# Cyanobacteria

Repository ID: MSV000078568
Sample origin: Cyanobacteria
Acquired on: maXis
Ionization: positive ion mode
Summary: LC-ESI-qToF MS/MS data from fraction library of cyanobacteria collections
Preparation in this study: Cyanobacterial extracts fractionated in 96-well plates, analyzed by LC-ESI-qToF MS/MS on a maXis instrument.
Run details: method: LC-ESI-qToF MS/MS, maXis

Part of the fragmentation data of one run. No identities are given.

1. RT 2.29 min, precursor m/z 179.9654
masses <- c(101.0031, 134.9563, 113.9631, 162.9713, 101.9991, 141.9554, 105.0725, 100.0758, 137.0005, 161.0655)
heights <- c(100, 18, 16, 15, 13, 11, 10, 10, 10, 9)

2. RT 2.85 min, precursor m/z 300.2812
masses <- c(300.2770, 235.1654, 220.9313, 143.9953, 208.0095, 263.7337, 298.2050, 157.0173, 240.9886, 257.2498)
heights <- c(100, 13, 10, 8, 7, 7, 7, 7, 7, 7)

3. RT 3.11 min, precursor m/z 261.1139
masses <- c(259.0809, 219.9386, 179.9675, 220.7569, 163.9223, 228.1903, 229.1172, 101.9585, 159.9009, 162.9783)
heights <- c(100, 95, 92, 87, 85, 85, 82, 80, 77, 75)

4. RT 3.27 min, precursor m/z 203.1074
masses <- c(203.1034, 162.9737, 180.9901, 172.0627, 172.1044, 185.0517, 163.0571, 148.0467, 134.0628, 138.1234)
heights <- c(100, 41, 9, 8, 8, 8, 8, 8, 7, 7)

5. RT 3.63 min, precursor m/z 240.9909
masses <- c(162.9737, 180.9842, 198.9951, 162.9402, 176.9500, 163.0800, 164.9733, 154.9865, 203.1160, 233.2143)
heights <- c(100, 42, 10, 6, 6, 6, 6, 6, 6, 6)

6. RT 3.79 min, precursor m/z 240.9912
masses <- c(162.9733, 180.9823, 239.1580, 116.9680, 166.9888, 179.9727, 187.0766, 194.0851, 149.1358, 164.9709)
heights <- c(100, 40, 9, 8, 8, 8, 8, 8, 7, 7)

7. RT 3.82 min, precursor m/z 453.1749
masses <- c(314.1670, 386.9979, 451.3295, 179.1033, 183.1208, 396.7010, 293.1808, 162.9806, 316.8785, 306.2592)
heights <- c(100, 93, 93, 82, 82, 82, 76, 75, 75, 73)

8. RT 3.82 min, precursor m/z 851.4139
masses <- c(437.1921, 438.1966, 439.1963, 552.7274, 462.0814, 163.9858, 392.2187, 783.6564, 436.4571, 571.2069)
heights <- c(100, 41, 11, 7, 7, 6, 6, 6, 6, 6)

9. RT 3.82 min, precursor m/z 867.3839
masses <- c(453.1668, 454.1717, 455.1677, 437.1934, 808.2828, 456.1496, 388.9344, 775.8317, 751.9269, 264.9210)
heights <- c(100, 44, 37, 11, 10, 9, 8, 7, 7, 7)

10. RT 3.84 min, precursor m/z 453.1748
masses <- c(451.2891, 209.0727, 250.9449, 389.1073, 319.8722, 324.8354, 342.0417, 357.7884, 373.1817, 451.2367)
heights <- c(100, 87, 87, 87, 83, 81, 81, 80, 74, 74)

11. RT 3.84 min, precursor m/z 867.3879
masses <- c(453.1644, 454.1695, 455.1676, 343.2943, 456.1690, 407.9462, 132.9887, 453.2386, 777.3405, 465.0682)
heights <- c(100, 27, 17, 5, 5, 4, 4, 4, 4, 4)

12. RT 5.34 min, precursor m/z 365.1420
masses <- c(289.1747, 317.7547, 152.0546, 297.1991, 218.8656, 283.1980, 284.2238, 317.9463, 125.0951, 217.0469)
heights <- c(100, 62, 61, 55, 51, 49, 47, 46, 44, 43)

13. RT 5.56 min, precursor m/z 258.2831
masses <- c(256.3059, 179.9622, 163.1536, 176.9552, 219.1100, 199.9628, 181.9084, 211.1297, 131.1157, 133.9199)
heights <- c(100, 98, 62, 58, 54, 52, 51, 49, 43, 43)

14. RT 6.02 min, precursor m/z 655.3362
masses <- c(365.1361, 366.1377, 313.1811, 554.9061, 365.1893, 145.1000, 313.2157, 315.1524, 338.7008, 355.1847)
heights <- c(100, 20, 12, 6, 6, 6, 6, 6, 6, 5)

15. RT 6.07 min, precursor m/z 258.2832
masses <- c(256.2972, 172.1564, 234.2271, 115.0523, 149.0921, 219.1005, 107.0813, 234.9160, 169.0967, 119.0854)
heights <- c(100, 57, 54, 53, 50, 50, 49, 48, 47, 44)

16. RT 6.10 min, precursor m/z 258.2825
masses <- c(256.2965, 183.0887, 111.1329, 219.1188, 134.9546, 138.9808, 217.1172, 155.1476, 125.1284, 225.1221)
heights <- c(100, 27, 25, 25, 25, 24, 23, 23, 23, 23)

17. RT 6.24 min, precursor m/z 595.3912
masses <- c(595.3831, 317.1162, 302.1462, 315.1947, 319.2143, 301.1434, 321.2122, 316.1994, 318.1213, 509.2793)
heights <- c(100, 32, 27, 19, 13, 13, 12, 11, 10, 10)

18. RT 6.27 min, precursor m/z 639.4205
masses <- c(365.1332, 333.1978, 174.8017, 483.0250, 232.1641, 596.2247, 273.1541, 232.1429, 547.0350, 358.2208)
heights <- c(100, 33, 28, 25, 23, 22, 22, 21, 21, 21)

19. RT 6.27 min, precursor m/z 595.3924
masses <- c(317.1141, 301.1394, 315.1914, 318.1156, 147.0871, 318.2141, 529.3569, 203.1048, 321.2071, 317.2040)
heights <- c(100, 81, 72, 65, 35, 32, 30, 27, 27, 27)

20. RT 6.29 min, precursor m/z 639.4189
masses <- c(365.1371, 287.1486, 553.3063, 337.1097, 147.0413, 301.1753, 262.0510, 280.0687, 323.1524, 128.9531)
heights <- c(100, 89, 77, 68, 66, 64, 62, 56, 56, 55)

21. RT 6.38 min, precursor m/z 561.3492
masses <- c(161.0552, 429.2517, 329.1993, 193.0857, 293.1355, 288.9186, 272.1678, 495.3447, 247.1259, 511.3049)
heights <- c(100, 81, 80, 78, 63, 60, 57, 50, 50, 49)

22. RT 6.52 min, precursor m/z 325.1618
masses <- c(323.2193, 171.0616, 123.1150, 130.0240, 323.1536, 284.1193, 153.0228, 266.8811, 180.0715, 203.0987)
heights <- c(100, 79, 75, 71, 70, 64, 62, 61, 59, 59)

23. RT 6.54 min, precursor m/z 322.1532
masses <- c(180.0683, 171.0648, 105.0720, 320.2233, 289.2092, 95.0888, 189.0801, 194.9791, 150.0658, 188.0279)
heights <- c(100, 37, 37, 27, 22, 17, 16, 15, 14, 14)

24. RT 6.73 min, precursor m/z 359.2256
masses <- c(272.1740, 231.1350, 131.0896, 273.1774, 357.2052, 304.1628, 206.1221, 288.9217, 115.0523, 340.0901)
heights <- c(100, 36, 9, 9, 7, 7, 6, 6, 6, 6)

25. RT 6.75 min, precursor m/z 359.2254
masses <- c(272.1731, 231.1351, 313.1747, 289.1780, 273.1772, 195.0989, 288.9257, 192.1075, 319.9403, 357.2057)
heights <- c(100, 49, 22, 15, 12, 11, 11, 10, 9, 8)

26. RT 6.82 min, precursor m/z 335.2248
masses <- c(234.1607, 275.1643, 317.2065, 235.1580, 235.1282, 247.1665, 233.1476, 276.1588, 98.9902, 165.0915)
heights <- c(100, 23, 22, 19, 17, 14, 11, 10, 9, 9)

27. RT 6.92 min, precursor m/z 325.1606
masses <- c(325.1562, 221.1156, 323.2165, 286.3152, 235.1281, 254.1429, 197.1503, 277.1056, 143.0339, 150.0978)
heights <- c(100, 57, 21, 20, 12, 11, 9, 9, 8, 8)

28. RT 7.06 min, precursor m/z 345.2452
masses <- c(193.0849, 327.1967, 343.2195, 317.7086, 166.9172, 269.1852, 145.1025, 110.0968, 256.1073, 272.3323)
heights <- c(100, 64, 49, 36, 34, 34, 34, 33, 33, 31)

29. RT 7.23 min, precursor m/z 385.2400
masses <- c(298.1893, 257.1499, 385.2378, 299.1977, 315.1897, 297.1809, 367.2267, 362.3703, 218.1240, 181.0836)
heights <- c(100, 40, 33, 27, 24, 15, 14, 12, 12, 11)

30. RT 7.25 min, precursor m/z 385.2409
masses <- c(298.1896, 257.1502, 299.1938, 339.1911, 297.1824, 258.1592, 178.0935, 218.1285, 315.1954, 159.0763)
heights <- c(100, 45, 24, 16, 15, 13, 13, 12, 12, 8)

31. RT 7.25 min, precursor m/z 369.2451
masses <- c(367.2267, 220.9401, 327.2025, 90.9662, 119.0858, 160.0876, 138.1354, 229.9198, 305.1503, 159.1196)
heights <- c(100, 41, 33, 32, 32, 30, 30, 30, 30, 28)

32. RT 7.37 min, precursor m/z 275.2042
masses <- c(275.2005, 257.1901, 133.0990, 219.1750, 240.1781, 147.0798, 229.1946, 149.0956, 163.1082, 258.1927)
heights <- c(100, 16, 14, 11, 9, 7, 6, 6, 6, 6)

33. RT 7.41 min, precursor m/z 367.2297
masses <- c(367.2249, 365.1393, 286.3183, 259.0558, 298.1643, 202.1106, 252.0944, 258.1468, 340.2083, 278.1968)
heights <- c(100, 13, 8, 7, 6, 5, 5, 5, 5, 5)

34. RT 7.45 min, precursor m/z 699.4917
masses <- c(385.2351, 361.2323, 275.1597, 362.2342, 337.2340, 259.1285, 386.2370, 235.1289, 219.0996, 315.1940)
heights <- c(100, 86, 37, 30, 26, 24, 20, 19, 15, 14)

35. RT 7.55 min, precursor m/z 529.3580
masses <- c(329.2057, 247.1281, 479.3114, 311.1994, 343.2236, 497.3217, 498.3225, 527.3331, 297.1820, 217.1163)
heights <- c(100, 95, 83, 67, 62, 58, 53, 53, 44, 40)

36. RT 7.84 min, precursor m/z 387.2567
masses <- c(258.1591, 299.1614, 217.1199, 221.1138, 259.1606, 301.1743, 385.2315, 261.1475, 369.2435, 287.1647)
heights <- c(100, 75, 59, 29, 25, 17, 15, 14, 14, 13)

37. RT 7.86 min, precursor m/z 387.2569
masses <- c(387.2511, 258.1590, 299.1616, 217.1200, 369.2405, 259.1639, 287.1606, 261.1477, 300.1653, 218.1265)
heights <- c(100, 93, 54, 30, 21, 17, 14, 12, 10, 9)

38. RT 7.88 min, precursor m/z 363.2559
masses <- c(234.1584, 275.1628, 276.1674, 263.1611, 235.1629, 345.2429, 158.9663, 235.1313, 346.2440, 179.1047)
heights <- c(100, 48, 13, 9, 9, 9, 8, 8, 8, 7)

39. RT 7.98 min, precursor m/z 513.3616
masses <- c(511.3410, 495.3444, 328.1988, 413.2684, 345.1994, 379.2583, 482.3364, 313.2255, 479.3500, 365.2530)
heights <- c(100, 77, 61, 54, 53, 49, 48, 48, 48, 43)

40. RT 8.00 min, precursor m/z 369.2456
masses <- c(369.2407, 327.2224, 131.0887, 166.9997, 185.1333, 139.9612, 175.1526, 193.1332, 194.1052, 196.1095)
heights <- c(100, 15, 11, 9, 9, 8, 8, 8, 8, 8)

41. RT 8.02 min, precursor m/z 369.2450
masses <- c(105.0687, 221.1241, 192.1470, 367.2455, 161.0988, 367.1901, 302.8876, 131.0841, 159.0768, 169.0964)
heights <- c(100, 72, 70, 69, 65, 64, 62, 59, 59, 59)

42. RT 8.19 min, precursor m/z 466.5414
masses <- c(243.1287, 141.1669, 376.1876, 185.1306, 336.2153, 151.0063, 177.1145, 464.2758, 446.1790, 404.6978)
heights <- c(100, 93, 90, 85, 85, 84, 84, 82, 80, 79)

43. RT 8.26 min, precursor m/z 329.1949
masses <- c(251.1431, 105.0696, 286.3097, 327.2300, 252.1456, 181.1044, 253.1522, 172.1179, 321.1559, 143.0793)
heights <- c(100, 38, 15, 14, 14, 10, 10, 9, 8, 8)

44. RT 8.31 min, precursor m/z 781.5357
masses <- c(229.1148, 413.2604, 314.2075, 393.2705, 779.5085, 327.1885, 430.9000, 368.9919, 429.2107, 465.3007)
heights <- c(100, 72, 71, 62, 60, 52, 50, 49, 48, 48)

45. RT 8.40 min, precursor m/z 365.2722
masses <- c(263.1612, 222.1591, 149.0917, 264.1660, 347.2542, 251.1595, 237.1461, 193.1143, 223.1646, 279.1866)
heights <- c(100, 34, 22, 18, 17, 14, 9, 7, 6, 6)

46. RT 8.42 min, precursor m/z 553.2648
masses <- c(551.3560, 120.0895, 220.1247, 120.0082, 265.1806, 295.2124, 522.0601, 525.8640, 204.1157, 436.0255)
heights <- c(100, 65, 60, 57, 55, 55, 53, 53, 52, 52)

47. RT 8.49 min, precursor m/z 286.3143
masses <- c(286.3105, 284.2924, 277.9911, 284.1821, 209.1178, 127.8865, 157.1025, 192.1140, 199.0385, 261.1261)
heights <- c(100, 13, 5, 4, 4, 4, 4, 4, 3, 3)

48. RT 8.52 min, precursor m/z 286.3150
masses <- c(284.2900, 157.1124, 203.1701, 197.0945, 206.1168, 247.0826, 284.2576, 182.9705, 269.2249, 217.1204)
heights <- c(100, 58, 52, 47, 46, 44, 43, 42, 42, 39)

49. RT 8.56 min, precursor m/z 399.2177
masses <- c(219.0978, 161.1287, 359.2354, 194.1102, 99.0475, 241.2048, 227.1222, 178.0953, 204.0614, 283.2578)
heights <- c(100, 74, 59, 58, 55, 53, 52, 50, 50, 50)

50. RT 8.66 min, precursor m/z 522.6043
masses <- c(522.5970, 519.3364, 195.0937, 518.3391, 159.0744, 213.0781, 163.0524, 328.1954, 519.8173, 519.2955)
heights <- c(100, 11, 8, 8, 7, 7, 7, 7, 7, 6)

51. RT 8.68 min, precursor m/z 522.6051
masses <- c(522.5976, 109.1095, 207.2072, 177.1279, 221.1063, 151.0725, 271.3289, 285.2487, 231.2133, 367.1638)
heights <- c(100, 6, 5, 5, 5, 5, 5, 5, 5, 5)

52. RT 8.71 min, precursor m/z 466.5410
masses <- c(466.5345, 464.2797, 149.1386, 276.0861, 241.1558, 181.1631, 300.1606, 214.2501, 251.0967, 147.1185)
heights <- c(100, 5, 4, 4, 4, 4, 4, 4, 4, 4)

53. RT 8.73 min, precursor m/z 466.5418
masses <- c(463.7795, 464.3649, 242.2880, 111.1180, 463.2794, 273.1143, 211.1500, 150.1317, 213.1646, 332.9020)
heights <- c(100, 75, 72, 63, 61, 57, 56, 55, 55, 55)

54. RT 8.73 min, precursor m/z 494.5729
masses <- c(242.2849, 288.9202, 158.9660, 235.1146, 475.3047, 211.0690, 270.3137, 313.2156, 163.1485, 208.1186)
heights <- c(100, 74, 58, 53, 53, 52, 52, 52, 51, 51)

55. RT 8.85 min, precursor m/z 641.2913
masses <- c(639.4094, 437.1887, 277.1752, 89.0666, 639.2731, 506.4005, 279.1502, 440.8747, 345.7294, 121.1009)
heights <- c(100, 48, 36, 32, 31, 30, 29, 29, 24, 23)

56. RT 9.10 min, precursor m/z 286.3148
masses <- c(284.2946, 226.1060, 284.2376, 261.1582, 240.1433, 268.2982, 199.1873, 119.0575, 124.0890, 147.1162)
heights <- c(100, 73, 67, 66, 62, 59, 56, 51, 51, 51)

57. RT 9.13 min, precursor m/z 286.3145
masses <- c(286.3111, 284.2910, 263.0977, 151.9787, 268.3101, 164.1519, 268.2295, 173.0092, 261.0454, 220.9332)
heights <- c(100, 18, 8, 8, 7, 7, 6, 6, 5, 5)

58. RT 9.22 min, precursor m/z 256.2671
masses <- c(223.1348, 204.8784, 124.0001, 97.1086, 240.0658, 120.0888, 149.0874, 239.1522, 93.0679, 218.1301)
heights <- c(100, 96, 95, 93, 93, 89, 89, 89, 86, 82)

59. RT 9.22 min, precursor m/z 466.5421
masses <- c(185.1330, 433.3491, 304.0589, 172.0914, 191.1438, 355.1847, 399.1710, 208.9895, 167.0094, 226.9504)
heights <- c(100, 96, 90, 88, 88, 84, 84, 83, 81, 77)

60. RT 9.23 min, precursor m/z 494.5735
masses <- c(226.9477, 425.1396, 163.1156, 492.5472, 492.2943, 195.0404, 357.1453, 243.1438, 385.2269, 463.2764)
heights <- c(100, 100, 82, 77, 75, 74, 72, 69, 69, 69)

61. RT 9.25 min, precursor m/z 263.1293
masses <- c(261.1309, 199.1373, 204.0957)
heights <- c(100, 3, 2)

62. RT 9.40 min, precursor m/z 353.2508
masses <- c(220.9314, 153.0895, 334.6873, 351.3170, 312.7404, 210.1304, 342.3513, 210.9707, 187.1150, 314.1463)
heights <- c(100, 74, 69, 63, 61, 59, 54, 53, 51, 51)

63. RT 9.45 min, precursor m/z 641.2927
masses <- c(639.4049, 639.2755, 449.8467, 363.2411, 264.1732, 243.0442, 200.9545, 217.1228, 331.1790, 441.2183)
heights <- c(100, 56, 22, 21, 21, 20, 20, 20, 20, 19)

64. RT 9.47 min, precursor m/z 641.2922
masses <- c(639.4121, 639.2865, 251.1469, 247.1667, 212.1547, 311.1972, 452.2565, 554.0109, 289.2179, 125.9334)
heights <- c(100, 61, 46, 43, 40, 39, 39, 39, 38, 37)

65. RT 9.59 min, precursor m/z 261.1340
masses <- c(261.1308, 259.2806, 259.1194, 222.1163, 180.9568, 180.9905, 258.2844, 207.8776, 165.0812, 124.1198)
heights <- c(100, 12, 9, 9, 8, 8, 7, 7, 6, 6)

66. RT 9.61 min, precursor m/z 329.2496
masses <- c(329.2448, 286.3139, 327.2377, 327.1414, 258.8985, 158.9711, 163.8790, 234.7639, 128.9508, 283.2314)
heights <- c(100, 19, 10, 9, 7, 7, 6, 6, 6, 5)

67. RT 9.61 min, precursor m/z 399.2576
masses <- c(288.9270, 310.1484, 315.1490, 330.2928, 396.3411, 160.0847, 251.9108, 281.1319, 287.1233, 121.1030)
heights <- c(100, 94, 92, 92, 92, 88, 85, 85, 85, 83)

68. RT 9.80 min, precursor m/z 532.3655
masses <- c(532.3576, 529.8818, 529.3193, 226.9538, 158.9607, 530.3751, 133.0855, 415.2394, 200.0787, 364.9322)
heights <- c(100, 17, 16, 15, 14, 10, 9, 9, 9, 8)

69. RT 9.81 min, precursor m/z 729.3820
masses <- c(624.2969, 625.3032, 727.4619, 626.3082, 320.8635, 726.4770, 627.3110, 355.2642, 456.8443, 362.9261)
heights <- c(100, 78, 29, 21, 15, 14, 13, 12, 12, 11)

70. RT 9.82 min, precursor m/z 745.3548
masses <- c(641.2786, 640.2731, 642.2762, 643.2831, 158.9629, 226.9507, 328.2022, 523.2299, 664.3009, 105.0667)
heights <- c(100, 92, 25, 16, 12, 10, 10, 9, 8, 8)

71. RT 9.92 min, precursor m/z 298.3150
masses <- c(197.0806, 156.1360, 217.8895, 296.1539, 214.9179, 241.0540, 238.8743, 280.0955, 296.2498, 230.0886)
heights <- c(100, 86, 75, 71, 68, 68, 62, 60, 60, 57)

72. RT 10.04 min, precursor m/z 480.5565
masses <- c(480.5511, 413.2616, 445.7850, 395.3290, 252.8825, 444.2987, 363.8237, 344.9242, 478.3924, 307.1253)
heights <- c(100, 10, 7, 7, 7, 7, 6, 6, 6, 5)

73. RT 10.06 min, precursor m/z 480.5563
masses <- c(480.5513, 413.2713, 463.3546, 289.3032, 202.1278, 306.9016, 445.2969, 464.3428, 169.1051, 257.2908)
heights <- c(100, 8, 7, 6, 6, 6, 6, 6, 5, 5)

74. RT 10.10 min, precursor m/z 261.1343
masses <- c(259.0716, 135.0510, 107.0382, 258.2841, 250.9706, 259.1133, 259.2222, 187.0526, 259.2791)
heights <- c(100, 56, 50, 45, 44, 41, 40, 38, 33)

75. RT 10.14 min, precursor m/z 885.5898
masses <- c(495.2997, 413.2672, 494.5649, 496.3048, 495.5666, 414.2730, 497.3086, 492.5490, 496.5679, 885.5818)
heights <- c(100, 42, 38, 36, 15, 13, 8, 5, 5, 3)

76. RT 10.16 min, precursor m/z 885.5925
masses <- c(495.2994, 494.5648, 413.2658, 496.3008, 495.5676, 414.2710, 496.5788, 885.5824, 497.3017, 301.1391)
heights <- c(100, 56, 43, 33, 12, 10, 9, 7, 6, 6)

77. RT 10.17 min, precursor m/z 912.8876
masses <- c(522.5958, 523.5989, 524.6017, 909.6436, 189.1024, 388.8508, 362.9279, 296.3252, 524.1089, 273.1806)
heights <- c(100, 31, 15, 3, 3, 2, 2, 2, 2, 2)

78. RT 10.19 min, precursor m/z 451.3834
masses <- c(413.2656, 414.2691, 301.1332, 283.8747, 426.1619, 317.9000, 382.6686, 411.2534, 415.1938, 326.9410)
heights <- c(100, 13, 6, 3, 3, 3, 3, 3, 3, 3)

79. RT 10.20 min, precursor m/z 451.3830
masses <- c(413.2673, 451.3770, 414.2706, 353.8213, 393.2137, 189.0143, 226.9537, 444.1129, 411.1204, 164.1545)
heights <- c(100, 39, 21, 5, 5, 5, 5, 4, 4, 4)

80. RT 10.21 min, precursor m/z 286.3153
masses <- c(284.2927, 206.9693, 268.3037, 219.9881, 245.8797, 146.1185, 203.0351, 208.9686, 243.8802, 221.9832)
heights <- c(100, 20, 14, 12, 9, 9, 9, 8, 8, 8)

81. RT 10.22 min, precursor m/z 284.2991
masses <- c(284.2948, 266.2841, 111.1163, 201.0399, 139.0750, 201.1104, 106.9519, 133.0901, 242.8837, 202.0089)
heights <- c(100, 4, 3, 2, 2, 2, 2, 2, 2, 2)

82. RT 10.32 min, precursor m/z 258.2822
masses <- c(258.2813, 256.3049, 256.2734, 239.1512, 146.9907, 92.8723)
heights <- c(100, 29, 28, 24, 23, 22)

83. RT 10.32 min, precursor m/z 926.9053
masses <- c(522.5961, 523.6011, 226.9485, 257.1373, 923.0168, 294.9769, 661.8207, 524.6248, 140.9565, 388.8453)
heights <- c(100, 63, 14, 13, 13, 12, 12, 11, 11, 10)

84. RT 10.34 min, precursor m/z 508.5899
masses <- c(479.2482, 226.9473, 371.1662, 331.1757, 506.3997, 227.1962, 483.2387, 317.0312, 142.0903, 439.2821)
heights <- c(100, 98, 95, 90, 89, 78, 75, 71, 70, 70)

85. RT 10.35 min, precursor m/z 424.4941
masses <- c(399.8909, 239.1938, 129.8563, 422.3004, 228.2263, 191.1823, 124.1197, 366.8805, 117.0527, 289.7223)
heights <- c(100, 88, 86, 86, 76, 71, 69, 69, 67, 66)

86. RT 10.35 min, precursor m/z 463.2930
masses <- c(460.7892, 461.3361, 456.2776, 291.1842, 349.9119, 120.9868, 297.2091, 196.0924, 293.1845, 219.0922)
heights <- c(100, 97, 87, 86, 79, 76, 73, 69, 69, 68)

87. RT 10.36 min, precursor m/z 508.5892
masses <- c(306.8869, 226.9491, 371.1540, 256.2953, 439.1407, 505.3366, 437.2529, 157.0997, 471.7969, 491.3489)
heights <- c(100, 82, 65, 56, 51, 51, 48, 46, 44, 44)

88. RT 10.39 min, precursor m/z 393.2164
masses <- c(149.0206, 226.9521, 175.9559, 313.8463, 215.0662, 139.0769, 155.0657, 245.2273, 347.7856)
heights <- c(100, 49, 28, 26, 23, 22, 22, 22, 20)

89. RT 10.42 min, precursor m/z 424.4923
masses <- c(177.1171, 237.9033, 367.3197, 324.8792, 235.2249, 422.1090, 224.9493, 158.9613, 385.1767, 111.1184)
heights <- c(100, 100, 94, 92, 89, 87, 85, 79, 68, 66)

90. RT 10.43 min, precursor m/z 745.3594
masses <- c(430.9146, 226.9531, 228.8892, 742.4683, 743.4401, 563.0388, 474.9335, 184.8900, 173.0620, 715.3421)
heights <- c(100, 99, 82, 78, 78, 71, 66, 65, 63, 63)

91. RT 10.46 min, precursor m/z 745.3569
masses <- c(226.9480, 742.4954, 57.9079, 513.8035, 466.5381, 677.4714, 607.8958, 175.1097, 337.1060, 337.1608)
heights <- c(100, 43, 34, 34, 33, 32, 31, 31, 30, 30)

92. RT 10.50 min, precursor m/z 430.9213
masses <- c(226.9520, 158.9643, 227.9574, 428.2892, 429.3155, 294.9472, 296.8570, 202.0063, 428.7283, 427.2880)
heights <- c(100, 27, 20, 16, 14, 12, 9, 8, 8, 7)

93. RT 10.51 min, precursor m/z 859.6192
masses <- c(441.2987, 442.3035, 242.9182, 581.4196, 457.2661, 440.3304, 184.8900, 226.9528, 384.9470, 457.3002)
heights <- c(100, 40, 11, 10, 9, 9, 8, 8, 8, 8)

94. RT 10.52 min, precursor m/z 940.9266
masses <- c(522.5988, 523.6063, 226.9496, 524.6042, 441.9397, 485.2771, 702.8527, 158.9703, 226.9781, 402.8069)
heights <- c(100, 19, 11, 9, 8, 8, 7, 7, 7, 7)

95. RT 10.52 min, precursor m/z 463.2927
masses <- c(419.3157, 226.9494, 461.3543, 430.2612, 226.9811, 242.2827, 214.2536, 427.2791, 309.1863, 260.9367)
heights <- c(100, 88, 78, 67, 60, 57, 52, 52, 50, 48)

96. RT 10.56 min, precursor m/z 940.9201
masses <- c(522.5958, 523.5991, 226.9507, 603.5300, 524.6048, 362.9305, 441.2954, 870.6165, 294.9333, 494.5606)
heights <- c(100, 35, 21, 8, 7, 6, 5, 5, 4, 4)

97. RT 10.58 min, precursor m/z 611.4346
masses <- c(200.9508, 497.2831, 441.3148, 576.8817, 609.4635, 283.2647, 390.9272, 609.3527, 132.9888, 203.1159)
heights <- c(100, 93, 91, 87, 87, 83, 78, 71, 66, 66)

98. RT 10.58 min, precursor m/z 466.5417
masses <- c(466.5348, 127.1445, 427.2853, 419.3050, 226.9503, 464.2951, 463.2826, 265.9697, 222.1221, 222.8316)
heights <- c(100, 18, 17, 14, 14, 13, 12, 11, 10, 9)

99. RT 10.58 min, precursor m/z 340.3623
masses <- c(338.3397, 328.6741, 320.9945, 268.2682, 298.3012, 103.0424, 125.0972, 184.8892, 243.1685)
heights <- c(100, 91, 71, 67, 65, 59, 59, 51, 51)

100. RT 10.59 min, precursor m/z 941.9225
masses <- c(522.5948, 523.5986, 226.9526, 524.6027, 158.9634, 634.8681, 309.1046, 430.9146, 282.2875, 521.4822)
heights <- c(100, 46, 13, 13, 9, 4, 4, 4, 4, 3)
